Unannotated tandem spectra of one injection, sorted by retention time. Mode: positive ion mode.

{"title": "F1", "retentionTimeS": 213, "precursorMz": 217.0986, "masses": [166.0121,174.9436,199.1388], "heights": [97,100,79]}

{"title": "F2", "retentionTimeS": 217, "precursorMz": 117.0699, "masses": [116.9707,117.0696], "heights": [41,100]}

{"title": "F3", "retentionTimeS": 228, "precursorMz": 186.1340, "masses": [75.0284,85.0299,85.1024,93.0362,99.0637,125.9599,127.0915,127.1085,128.0984,135.0832,136.0911,145.1022,159.9566,161.9641,163.1160,164.1198,164.8902,181.1291,183.1328], "heights": [19,6,10,7,17,9,16,13,9,5,7,34,7,10,100,19,6,22,5]}

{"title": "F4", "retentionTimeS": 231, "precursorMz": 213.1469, "masses": [126.0966,127.9779,129.0666,152.9472,153.0012,167.1067,167.9522,170.1878,172.9544,183.1750,195.1329,213.1466], "heights": [12,6,10,12,8,7,8,11,8,5,25,100]}

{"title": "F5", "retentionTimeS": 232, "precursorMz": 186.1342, "masses": [77.0055,93.0358,97.1019,119.9558,119.9699,127.0943,143.9847,144.0874,145.1031,158.0745,163.0843,163.1150,164.1175,165.1233,179.9608,181.1257,182.1277,186.1309], "heights": [6,12,5,5,6,43,9,8,23,6,5,100,9,5,5,44,5,21]}

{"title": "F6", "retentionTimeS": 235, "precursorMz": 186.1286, "masses": [75.0290,81.0679,101.0451,103.0591,107.0502,118.9448,121.0583,125.0664,127.0923,131.0004,135.9433,139.1068,140.9625,145.0893,145.1084,146.9633,163.0106,163.1157,163.9398,164.1156,181.1260,181.9515,184.0906,186.1254], "heights": [18,8,10,6,15,6,8,7,19,8,8,9,5,5,22,4,6,100,10,7,18,6,12,23]}

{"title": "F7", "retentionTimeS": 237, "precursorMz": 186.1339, "masses": [75.0270,77.0050,107.0528,115.0621,127.0993,128.9494,145.1033,161.9865,162.1095,163.1147,164.1230,181.1259,181.9504,181.9811,186.1304], "heights": [18,7,7,10,14,7,18,12,8,100,9,36,8,9,12]}

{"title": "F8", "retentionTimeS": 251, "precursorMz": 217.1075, "masses": [101.0056,102.0580,141.9902,151.9402,159.0261,190.0008,193.9847,217.1042], "heights": [7,12,5,26,10,9,8,100]}

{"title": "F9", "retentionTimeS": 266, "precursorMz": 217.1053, "masses": [80.9475,151.9377,200.9873,217.1057], "heights": [8,9,8,100]}

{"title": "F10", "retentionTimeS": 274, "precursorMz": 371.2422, "masses": [102.0545,143.0525,153.0608,154.0694,167.9633,167.9945,179.1018,188.0439,189.1254,193.2026,195.0872,219.9757,220.9031,241.1400,252.9326,259.8338,264.9179,283.1845,285.0653,294.1674,297.9882,313.9394,327.0224,337.2151,347.0312,360.0237,369.1737,371.2400], "heights": [8,8,12,14,5,6,7,10,7,7,6,7,7,9,6,8,6,9,6,7,8,7,8,6,10,7,9,100]}

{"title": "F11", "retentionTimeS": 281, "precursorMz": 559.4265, "masses": [117.0934,118.0954,144.1040,175.1293,186.9923,200.8337,255.0350,259.9259,287.0948,291.2032,306.1349,345.7623,349.9630,350.2588,362.2059,367.2599,375.2142,447.2881,452.0378,487.1550,493.2269,498.9794,507.4026,522.0462,525.3925,541.3929,542.4081,545.2839], "heights": [100,22,27,50,25,16,24,25,20,20,27,20,16,19,16,22,17,23,16,25,21,19,15,21,29,71,30,23]}

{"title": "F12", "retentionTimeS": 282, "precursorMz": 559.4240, "masses": [113.9617,117.0931,119.0834,141.0405,175.1293,178.0322,191.1269,251.1766,335.8229,340.2191,367.2751,377.8839,433.2328,472.7851,517.2706,534.0036,534.8408,541.4008,543.3950,545.3913,559.4240], "heights": [33,26,27,27,67,42,32,29,39,38,24,33,35,27,29,38,30,100,27,41,32]}

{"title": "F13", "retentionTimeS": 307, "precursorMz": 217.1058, "masses": [133.9158,133.9265,134.9174,134.9669,169.9558,170.0511,194.9863,217.1051], "heights": [5,7,6,9,9,7,6,100]}

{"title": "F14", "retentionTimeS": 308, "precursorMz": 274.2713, "masses": [83.0822,102.0895,106.0879,137.0007,143.9814,150.1332,186.0077,205.1022,237.9509,253.1760,254.2464,256.2585,274.2738], "heights": [6,4,5,5,3,5,6,4,5,4,6,11,100]}

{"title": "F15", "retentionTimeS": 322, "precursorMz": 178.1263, "masses": [91.0572,119.0504,135.9262,135.9403,136.9346,150.0140,153.9354,163.0398,172.0826,178.1226], "heights": [12,12,6,5,7,7,4,4,7,100]}

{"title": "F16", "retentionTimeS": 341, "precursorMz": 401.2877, "masses": [114.9240,115.9658,128.0271,133.9681,165.0074,202.0753,203.0789,206.1998,214.0553,227.9541,269.1560,290.9302,297.1782,312.2058,322.8709,347.2042,352.1307,356.9895,366.9992,367.9849,368.9893,370.0107,377.0013,381.3260,398.8501,399.1786,399.2580,401.2905], "heights": [6,6,6,10,9,5,7,6,6,8,6,5,6,6,6,8,7,7,12,6,8,11,22,6,5,6,17,100]}

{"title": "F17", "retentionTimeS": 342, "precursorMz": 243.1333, "masses": [85.1033,113.0609,170.9118,174.0994,178.0069,179.9628,216.0961,243.1351], "heights": [100,37,47,37,37,41,21,65]}

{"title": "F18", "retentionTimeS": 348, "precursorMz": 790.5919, "masses": [117.0931,130.0361,137.1293,156.9148,175.1350,248.8727,290.9975,328.7643,345.1080,359.1721,368.7732,372.9058,479.0262,501.2170,503.0450,538.0471,658.9956,691.4151,699.2335,700.0206,724.6312,724.9788,766.0015,771.4619,773.5618,781.6066,790.5963], "heights": [49,31,34,26,36,39,34,20,25,25,27,29,28,29,21,24,20,31,24,25,21,24,21,32,26,29,100]}

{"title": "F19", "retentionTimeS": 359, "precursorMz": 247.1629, "masses": [117.9702,124.0869,146.9746,148.0883,203.1335,206.1404,209.9916,212.1497,221.1506], "heights": [7,100,7,7,6,16,6,13,13]}

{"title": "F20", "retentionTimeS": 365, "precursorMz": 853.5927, "masses": [115.0761,131.0697,169.1557,203.0535,213.1322,233.1679,295.1417,302.9898,487.7880,518.0996,522.6788,543.2807,546.2099,566.4700,614.3563,681.3324,780.0562,812.8884,837.9549,853.5834], "heights": [4,6,5,4,5,4,4,4,3,3,4,6,4,3,3,3,6,3,4,100]}

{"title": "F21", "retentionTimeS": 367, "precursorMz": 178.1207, "masses": [91.0509,119.0522,136.9354,178.1239], "heights": [7,18,11,100]}

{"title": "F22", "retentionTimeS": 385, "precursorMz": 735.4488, "masses": [140.0694,146.9817,168.0809,239.2374,283.1425,285.1895,311.0525,321.2726,342.3103,357.2395,387.0431,449.1236,452.0751,457.2729,474.9393,494.8430,592.6903,614.3451,643.4577,667.4165,690.4646,717.4379,729.8611,731.0356,733.3123,735.4459], "heights": [8,9,8,12,5,9,7,7,6,5,9,9,10,5,8,6,8,8,6,7,11,10,7,6,6,100]}

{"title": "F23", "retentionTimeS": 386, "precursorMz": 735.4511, "masses": [80.0519,103.0372,118.0778,191.9192,198.0794,261.1671,284.1607,285.1506,296.7910,309.0121,325.9010,531.2870,554.9910,555.1829,557.6694,558.9659,643.4337,689.4438,690.4453,700.1652,718.4473,727.8801,731.4940,731.8168,732.4955,732.8962,733.0165,735.4476], "heights": [8,7,9,5,5,8,6,6,8,7,7,8,6,7,9,7,7,29,8,6,5,6,5,6,5,6,6,100]}

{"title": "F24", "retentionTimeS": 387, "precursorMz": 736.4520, "masses": [133.0854,201.8598,205.0107,254.1032,340.8118,341.2133,355.2218,399.2582,419.3079,565.8225,571.3226,631.4140,676.9130,689.4175,690.4429,697.5202,700.9993,713.0165,736.4524], "heights": [30,21,18,32,20,20,21,25,18,22,27,29,20,18,24,19,28,27,100]}

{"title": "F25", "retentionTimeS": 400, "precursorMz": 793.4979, "masses": [86.1001,87.0421,117.9575,179.1832,231.2462,275.1041,283.0301,306.1426,308.8660,387.2586,387.2934,488.1553,494.9557,549.9260,608.7578,644.4079,672.2661,678.5257,702.8873,722.9722,747.4880,787.4307,789.5009,789.5416,790.7018,793.5004], "heights": [9,13,5,6,4,7,7,6,7,5,6,5,5,5,10,8,6,5,5,5,8,7,6,4,6,100]}

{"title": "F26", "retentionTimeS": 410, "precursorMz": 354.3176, "masses": [95.0156,113.0774,135.0797,173.0855,216.0289,271.1610,271.2462,306.8150,313.2928,313.8727,331.3027,332.3079,333.2507,349.3266,350.3138], "heights": [18,36,28,20,23,18,28,24,65,26,100,44,31,34,24]}

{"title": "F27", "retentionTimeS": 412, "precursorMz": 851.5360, "masses": [87.0458,88.0446,283.2670,285.1356,315.2261,367.7947,382.7495,450.0860,488.2902,497.2527,530.7479,551.0281,573.3461,581.4053,656.7477,701.5715,704.2454,745.3961,805.5213,805.5593,808.0164,814.6833,837.8391,847.5782,848.4851,848.5767,849.5098,851.5311], "heights": [4,3,11,7,3,4,6,4,3,3,4,3,4,5,4,4,5,4,4,4,5,4,3,16,5,8,3,100]}

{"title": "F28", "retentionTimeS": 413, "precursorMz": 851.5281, "masses": [87.0437,197.1193,215.1243,226.1684,261.1720,319.8059,320.2203,344.9924,360.0849,385.0254,439.3279,475.7281,689.4484,749.5226,752.5020,766.1545,784.6674,805.5348,808.0016,808.9650,819.1411,843.5435,847.5901,847.6235,848.5587,849.5911,849.8595,851.5293], "heights": [12,6,5,5,5,4,4,6,5,7,10,5,5,7,5,6,7,6,5,7,5,5,6,5,7,5,6,100]}

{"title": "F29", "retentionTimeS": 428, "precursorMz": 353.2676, "masses": [75.0277,79.0193,85.1032,93.0366,99.0600,99.1148,117.0720,119.0708,121.0646,127.0879,163.1152,167.1136,169.0210,179.0677,179.1329,216.1871,231.1205,275.8142,301.7419,313.2922,331.2338,331.3003,332.3153,338.7443,349.2832,349.3009,349.8108,353.2685], "heights": [5,6,10,6,7,9,7,8,8,7,6,7,7,7,7,6,6,5,11,20,9,34,8,6,5,7,9,100]}

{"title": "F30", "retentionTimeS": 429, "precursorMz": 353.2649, "masses": [75.0242,111.0655,132.0919,135.0849,205.1640,226.9463,231.1797,275.7998,309.2009,313.2940,331.3047,349.3146,351.2201,353.2694], "heights": [14,6,15,9,8,7,8,10,7,10,75,15,8,100]}

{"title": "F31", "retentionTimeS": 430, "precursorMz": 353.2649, "masses": [85.0985,93.0382,95.0793,121.1036,272.2502,290.6928,295.2778,310.3565,313.2905,313.7354,327.8765,330.9964,331.2995,338.3533,344.7878,351.2711,353.2686], "heights": [12,9,5,4,7,8,9,6,7,5,7,7,55,6,8,7,100]}

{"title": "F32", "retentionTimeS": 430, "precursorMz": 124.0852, "masses": [123.0961,124.0398,124.0879], "heights": [15,7,100]}

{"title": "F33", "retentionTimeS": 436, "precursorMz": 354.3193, "masses": [79.0249,85.0473,95.0148,95.0864,103.0549,113.0707,115.0613,117.0733,131.0882,184.0743,285.2643,292.1940,293.2922,313.2992,321.3080,331.2539,331.3030,332.3187,354.3236], "heights": [9,7,10,5,5,8,11,13,6,8,8,6,7,6,16,11,100,16,15]}

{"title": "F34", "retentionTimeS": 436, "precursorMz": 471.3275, "masses": [87.0425,132.0990,162.9063,176.1384,206.9332,226.0710,277.1431,312.6937,384.3693,471.3310], "heights": [15,7,5,6,5,9,5,9,5,100]}

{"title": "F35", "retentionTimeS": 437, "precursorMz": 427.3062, "masses": [80.9463,201.1635,284.8144,366.1746,379.8443,425.3178], "heights": [83,83,100,83,55,62]}

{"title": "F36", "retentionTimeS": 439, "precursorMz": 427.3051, "masses": [117.0951,118.9694,190.9036,263.1897,279.8619,305.8849,338.3587,340.1072,425.3076,427.3031], "heights": [6,5,3,5,5,7,5,3,5,100]}

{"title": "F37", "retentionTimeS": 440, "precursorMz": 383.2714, "masses": [131.0860,140.0497,162.9653,190.0227,235.0783,236.1582,282.2633,287.8085,324.2625,339.2213,359.3341,373.1786,381.3240,381.3536], "heights": [77,79,49,51,88,42,37,42,63,37,95,40,100,84]}

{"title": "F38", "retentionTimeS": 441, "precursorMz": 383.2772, "masses": [83.0784,123.1154,143.0114,216.1708,236.2340,281.1956,299.7971,334.6954,339.1429,363.7163,367.3404,381.3475,383.2766], "heights": [8,7,19,6,6,8,6,8,5,6,11,6,100]}

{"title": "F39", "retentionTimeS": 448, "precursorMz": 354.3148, "masses": [77.0063,89.0438,97.1019,107.0505,108.0496,113.0786,153.1606,197.2221,313.2941,330.8162,331.3035,332.3036,333.3091,337.2254,338.3347,343.0988,349.3127,350.3139,354.3168], "heights": [11,11,9,5,8,10,6,6,22,7,100,20,10,7,11,9,18,6,40]}

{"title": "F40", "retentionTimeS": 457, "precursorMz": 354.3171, "masses": [99.0644,111.1197,121.1016,124.0854,131.0911,155.1450,163.1164,186.8837,209.2153,210.1720,293.1306,293.1739,306.9183,308.8964,311.0513,313.2934,315.2890,321.1476,323.0925,331.3013,332.3031,339.7969,354.3170], "heights": [13,6,8,7,7,6,6,10,7,5,5,7,8,7,9,26,14,7,7,100,10,6,51]}

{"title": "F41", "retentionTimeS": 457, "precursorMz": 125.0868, "masses": [116.9704,125.0852], "heights": [53,100]}

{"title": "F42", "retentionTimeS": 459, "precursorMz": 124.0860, "masses": [83.0608,124.0864], "heights": [20,100]}

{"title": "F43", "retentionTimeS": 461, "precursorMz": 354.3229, "masses": [75.0252,77.0070,90.0555,93.0371,99.0621,113.9642,123.1208,131.0899,132.9754,147.0829,149.0972,157.1128,212.0803,219.2069,245.2269,246.8856,249.2541,289.2506,313.2931,314.2946,331.2646,331.3040,332.3038,334.3011,341.8503,349.3025,350.3077,354.3195], "heights": [13,16,8,24,17,8,9,22,9,9,7,16,9,7,6,8,7,7,16,16,8,100,11,10,8,10,13,46]}

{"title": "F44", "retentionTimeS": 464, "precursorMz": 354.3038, "masses": [75.0268,77.0061,85.0479,111.1191,113.0736,113.1343,117.0743,121.0660,131.0901,133.0635,147.0773,148.0867,148.1255,191.1372,203.8860,247.2485,262.2276,289.2476,295.2886,296.1059,307.0499,313.2921,314.2964,331.3028,331.3418,332.2495,332.3109,336.2532], "heights": [22,15,13,12,13,13,14,26,19,13,13,14,25,14,13,15,14,10,26,13,12,49,14,100,12,10,23,13]}

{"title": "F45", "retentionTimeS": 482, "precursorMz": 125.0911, "masses": [83.0600,125.0901], "heights": [32,100]}

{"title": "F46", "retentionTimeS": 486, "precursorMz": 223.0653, "masses": [140.9721,149.1363,155.9857,159.9476,169.9442,177.9543,182.9619,190.9966,191.9906,200.9768,205.1949,209.0095,223.0621], "heights": [14,19,17,12,20,49,14,30,9,12,12,24,100]}

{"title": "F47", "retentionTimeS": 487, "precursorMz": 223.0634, "masses": [96.9364,119.9528,151.0249,177.9527,178.9679,190.9990,200.9725,208.0304,209.0094,210.0101,218.8861,221.1302,223.0619], "heights": [10,8,12,10,13,7,12,12,26,19,10,10,100]}

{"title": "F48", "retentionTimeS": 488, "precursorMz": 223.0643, "masses": [109.0994,130.9351,149.1321,155.9772,164.9858,165.0602,177.9603,178.1280,182.9560,191.0011,200.9762,205.1917,207.0299,208.0341,208.9818,209.0088], "heights": [23,27,70,45,32,26,17,25,16,60,42,16,100,19,15,38]}

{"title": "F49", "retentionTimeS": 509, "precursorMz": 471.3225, "masses": [153.1227,189.0756,253.2309,302.8205,307.1074,330.1368,339.2248,384.7460,468.3082,469.3157,471.3281], "heights": [8,6,8,6,8,8,5,6,10,7,100]}

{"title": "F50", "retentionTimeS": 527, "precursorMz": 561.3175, "masses": [117.0891,191.9047,209.9146,224.9502,233.1724,282.2779,283.2809,295.1855,299.3112,309.2480,309.3250,310.3214,311.3030,327.3479,423.1739,438.7864,467.2846,516.3100,558.3234,558.9437,559.2634,559.3773,559.5152,561.3210], "heights": [9,6,7,7,7,33,7,8,15,5,7,18,6,9,5,10,7,13,6,11,12,100,5,58]}

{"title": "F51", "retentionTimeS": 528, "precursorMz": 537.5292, "masses": [75.0505,165.2057,190.0883,195.1481,198.9046,203.1703,207.8742,225.0460,225.0839,229.1645,232.9999,240.8828,252.0505,281.2973,282.2798,283.2818,284.3000,286.3458,299.0592,299.3050,300.3106,302.3192,310.3122,313.9056,367.0844,517.4159,535.3972,537.5360], "heights": [10,10,6,9,24,11,9,7,13,6,6,11,7,7,100,7,8,12,9,10,14,8,6,10,6,8,7,25]}

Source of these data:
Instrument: maXis
Study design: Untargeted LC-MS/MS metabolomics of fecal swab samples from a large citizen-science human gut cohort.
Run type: blank
Study: AmericanGut3K dataset
Repository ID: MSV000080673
